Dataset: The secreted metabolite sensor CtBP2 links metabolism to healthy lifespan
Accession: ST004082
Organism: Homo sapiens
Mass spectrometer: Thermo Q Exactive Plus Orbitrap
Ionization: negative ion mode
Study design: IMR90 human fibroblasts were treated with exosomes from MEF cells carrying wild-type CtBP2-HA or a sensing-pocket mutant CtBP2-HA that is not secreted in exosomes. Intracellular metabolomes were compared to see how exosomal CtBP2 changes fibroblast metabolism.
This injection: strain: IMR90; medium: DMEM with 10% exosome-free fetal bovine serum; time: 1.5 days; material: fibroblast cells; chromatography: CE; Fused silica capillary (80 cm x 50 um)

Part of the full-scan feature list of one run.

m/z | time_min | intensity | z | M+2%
72.993 | 4.67 | 2.1e5 | - | -
173.009 | 4.67 | 1.8e5 | - | -
202.941 | 4.67 | 1.6e5 | - | -
115.999 | 4.67 | 1.1e5 | - | -
291.036 | 4.67 | 1.0e5 | - | -
319.031 | 4.67 | 9.5e4 | - | -
245.030 | 4.67 | 9.3e4 | - | -
188.020 | 4.67 | 8.3e4 | - | -
333.046 | 4.67 | 7.1e4 | - | -
204.015 | 4.67 | 7.0e4 | - | -
365.036 | 4.67 | 7.0e4 | - | -
273.025 | 4.67 | 6.6e4 | - | -
206.031 | 4.67 | 6.3e4 | - | -
259.046 | 4.67 | 6.3e4 | - | -
234.025 | 4.67 | 6.2e4 | - | -
158.009 | 4.67 | 6.2e4 | - | -
335.026 | 4.67 | 5.9e4 | - | -
185.009 | 4.67 | 5.8e4 | - | -
174.041 | 4.67 | 5.6e4 | - | -
72.009 | 4.67 | 5.6e4 | - | -
218.031 | 4.67 | 5.5e4 | - | -
287.041 | 4.67 | 5.4e4 | - | -
176.020 | 4.67 | 5.4e4 | - | -
363.057 | 4.67 | 5.3e4 | - | -
331.031 | 4.67 | 5.3e4 | - | -
407.047 | 4.67 | 5.1e4 | - | -
263.004 | 4.67 | 4.8e4 | - | -
321.010 | 4.67 | 4.1e4 | - | -
377.036 | 4.67 | 4.0e4 | - | -
220.010 | 4.67 | 3.9e4 | - | -
262.020 | 4.67 | 3.8e4 | - | -
186.041 | 4.67 | 3.7e4 | - | -
230.031 | 4.67 | 3.7e4 | - | -
259.009 | 4.67 | 3.7e4 | - | -
160.033 | 4.67 | 3.5e4 | - | -
174.004 | 4.67 | 3.5e4 | - | -
288.036 | 4.67 | 3.3e4 | - | -
232.010 | 4.67 | 3.2e4 | - | -
260.041 | 4.67 | 3.1e4 | - | -
192.015 | 4.67 | 3.1e4 | - | -
285.062 | 4.67 | 3.1e4 | - | -
435.078 | 4.67 | 3.0e4 | - | -
174.017 | 4.67 | 2.6e4 | - | -
205.994 | 4.67 | 1.8e4 | - | -
115.040 | 4.69 | 3.5e5 | - | -
113.024 | 4.69 | 3.4e5 | - | -
145.014 | 4.69 | 3.1e5 | - | -
129.019 | 4.69 | 3.1e5 | - | -
85.029 | 4.69 | 2.5e5 | - | -
157.014 | 4.69 | 2.0e5 | - | -
141.019 | 4.69 | 1.8e5 | - | -
99.045 | 4.69 | 1.4e5 | - | -
97.029 | 4.69 | 1.4e5 | - | -
125.024 | 4.69 | 1.3e5 | - | -
127.004 | 4.69 | 1.2e5 | - | -
187.025 | 4.69 | 1.1e5 | - | -
173.045 | 4.69 | 1.1e5 | - | -
201.040 | 4.69 | 1.0e5 | - | -
102.020 | 4.69 | 1.0e5 | - | -
171.030 | 4.69 | 9.7e4 | - | -
155.035 | 4.69 | 9.7e4 | - | -
130.015 | 4.69 | 8.5e4 | - | -
114.020 | 4.69 | 7.9e4 | - | -
157.051 | 4.69 | 7.6e4 | - | -
142.014 | 4.69 | 7.4e4 | - | -
144.030 | 4.69 | 7.2e4 | - | -
185.045 | 4.69 | 7.1e4 | - | -
229.035 | 4.69 | 7.0e4 | - | -
172.025 | 4.69 | 6.4e4 | - | -
126.020 | 4.69 | 6.4e4 | - | -
215.056 | 4.69 | 5.9e4 | - | -
128.035 | 4.69 | 5.9e4 | - | -
98.025 | 4.69 | 5.9e4 | - | -
169.051 | 4.69 | 5.7e4 | - | -
156.030 | 4.69 | 5.4e4 | - | -
213.040 | 4.69 | 5.0e4 | - | -
86.025 | 4.69 | 4.7e4 | - | -
100.004 | 4.69 | 4.3e4 | - | -
187.061 | 4.69 | 4.2e4 | - | -
141.056 | 4.69 | 3.8e4 | - | -
199.061 | 4.69 | 3.6e4 | - | -
216.015 | 4.69 | 2.9e4 | - | -
257.067 | 4.69 | 2.7e4 | - | -
96.960 | 4.70 | 1.9e5 | - | -
83.014 | 4.70 | 8.4e4 | - | -
301.056 | 4.70 | 4.0e4 | - | -
143.035 | 4.71 | 2.9e5 | - | -
127.040 | 4.71 | 1.5e5 | - | -
145.051 | 4.71 | 1.3e5 | - | -
219.051 | 4.71 | 1.2e5 | - | -
321.083 | 4.71 | 1.2e5 | - | -
337.078 | 4.71 | 1.0e5 | - | -
319.067 | 4.71 | 9.8e4 | - | -
303.072 | 4.71 | 7.4e4 | - | -
305.088 | 4.71 | 7.3e4 | - | -
291.072 | 4.71 | 6.5e4 | - | -
233.067 | 4.71 | 6.4e4 | - | -
273.062 | 4.71 | 5.0e4 | - | -
243.051 | 4.71 | 4.9e4 | - | -
289.093 | 4.71 | 4.7e4 | - | -
245.067 | 4.71 | 4.7e4 | - | -
275.077 | 4.71 | 4.5e4 | - | -
162.041 | 4.71 | 4.3e4 | - | -
287.077 | 4.71 | 4.3e4 | - | -
363.093 | 4.71 | 3.5e4 | - | -
232.046 | 4.71 | 3.3e4 | - | -
192.051 | 4.71 | 3.2e4 | - | -
331.067 | 4.71 | 3.2e4 | - | -
217.072 | 4.71 | 3.1e4 | - | -
266.052 | 4.71 | 3.0e4 | - | -
83.050 | 4.71 | 3.0e4 | - | -
153.056 | 4.71 | 2.9e4 | - | -
393.103 | 4.71 | 2.1e4 | - | -
246.062 | 4.71 | 1.7e4 | - | -
135.030 | 4.72 | 3.5e5 | - | -
223.046 | 4.72 | 3.5e5 | - | -
179.056 | 4.72 | 3.4e5 | - | -
193.035 | 4.72 | 2.8e5 | - | -
163.025 | 4.72 | 2.5e5 | - | -
147.030 | 4.72 | 2.3e5 | - | -
99.009 | 4.72 | 2.2e5 | - | -
207.051 | 4.72 | 2.0e5 | - | -
343.124 | 4.72 | 1.8e5 | 1 | -
71.014 | 4.72 | 1.7e5 | - | -
205.035 | 4.72 | 1.5e5 | - | -
341.109 | 4.72 | 1.5e5 | - | -
357.104 | 4.72 | 1.5e5 | - | -
89.024 | 4.72 | 1.4e5 | - | -
189.040 | 4.72 | 1.3e5 | - | -
235.046 | 4.72 | 1.3e5 | - | -
119.035 | 4.72 | 1.2e5 | - | -
323.098 | 4.72 | 1.2e5 | - | -
355.088 | 4.72 | 1.1e5 | - | -
265.056 | 4.72 | 1.0e5 | - | -
132.030 | 4.72 | 9.9e4 | - | -
339.093 | 4.72 | 9.6e4 | - | -
249.061 | 4.72 | 9.5e4 | - | -
251.041 | 4.72 | 9.3e4 | - | -
281.051 | 4.72 | 8.7e4 | - | -
149.045 | 4.72 | 8.1e4 | - | -
160.025 | 4.72 | 7.7e4 | - | -
403.109 | 4.72 | 7.6e4 | - | -
118.015 | 4.72 | 7.5e4 | - | -
203.056 | 4.72 | 7.1e4 | - | -
261.062 | 4.72 | 7.0e4 | - | -
268.067 | 4.72 | 6.4e4 | - | -
148.025 | 4.72 | 6.3e4 | - | -
190.036 | 4.72 | 6.2e4 | - | -
146.009 | 4.72 | 6.2e4 | - | -
279.072 | 4.72 | 6.0e4 | - | -
311.062 | 4.72 | 5.6e4 | - | -
116.035 | 4.72 | 5.5e4 | - | -
369.103 | 4.72 | 5.4e4 | - | -
367.088 | 4.72 | 5.4e4 | - | -
202.036 | 4.72 | 5.2e4 | - | -
385.098 | 4.72 | 5.2e4 | - | -
351.093 | 4.72 | 4.8e4 | - | -
252.072 | 4.72 | 4.7e4 | - | -
208.046 | 4.72 | 4.7e4 | - | -
263.077 | 4.72 | 4.4e4 | - | -
204.051 | 4.72 | 4.3e4 | - | -
298.078 | 4.72 | 4.2e4 | - | -
397.099 | 4.72 | 4.0e4 | - | -
250.057 | 4.72 | 3.8e4 | - | -
158.046 | 4.72 | 3.7e4 | - | -
178.036 | 4.72 | 3.6e4 | - | -
429.125 | 4.72 | 3.5e4 | - | -
222.062 | 4.72 | 3.5e4 | - | -
210.062 | 4.72 | 3.5e4 | - | -
427.109 | 4.72 | 3.3e4 | - | -
248.041 | 4.72 | 2.9e4 | - | -
235.082 | 4.72 | 2.9e4 | - | -
517.141 | 4.72 | 2.9e4 | - | -
234.062 | 4.72 | 2.8e4 | - | -
280.067 | 4.72 | 2.8e4 | - | -
236.041 | 4.72 | 2.6e4 | - | -
226.057 | 4.72 | 2.6e4 | - | -
262.057 | 4.72 | 2.5e4 | - | -
327.057 | 4.72 | 2.5e4 | - | -
411.114 | 4.72 | 2.4e4 | - | -
247.082 | 4.72 | 2.4e4 | - | -
188.056 | 4.72 | 2.3e4 | - | -
176.056 | 4.72 | 2.3e4 | - | -
238.057 | 4.72 | 2.2e4 | - | -
206.067 | 4.72 | 2.2e4 | - | -
133.051 | 4.72 | 2.1e4 | - | -
359.119 | 4.72 | 2.9e5 | 1 | -
195.051 | 4.72 | 2.2e5 | - | -
165.040 | 4.72 | 2.1e5 | - | -
253.056 | 4.72 | 1.6e5 | - | -
209.067 | 4.72 | 1.4e5 | - | -
237.062 | 4.72 | 1.3e5 | - | -
239.077 | 4.72 | 1.2e5 | - | -
407.140 | 4.72 | 1.1e5 | - | -
267.072 | 4.72 | 1.1e5 | - | -
405.125 | 4.72 | 1.1e5 | - | -
283.067 | 4.72 | 9.9e4 | - | -
375.114 | 4.72 | 9.7e4 | - | -
221.067 | 4.72 | 8.0e4 | - | -
391.145 | 4.72 | 7.7e4 | - | -
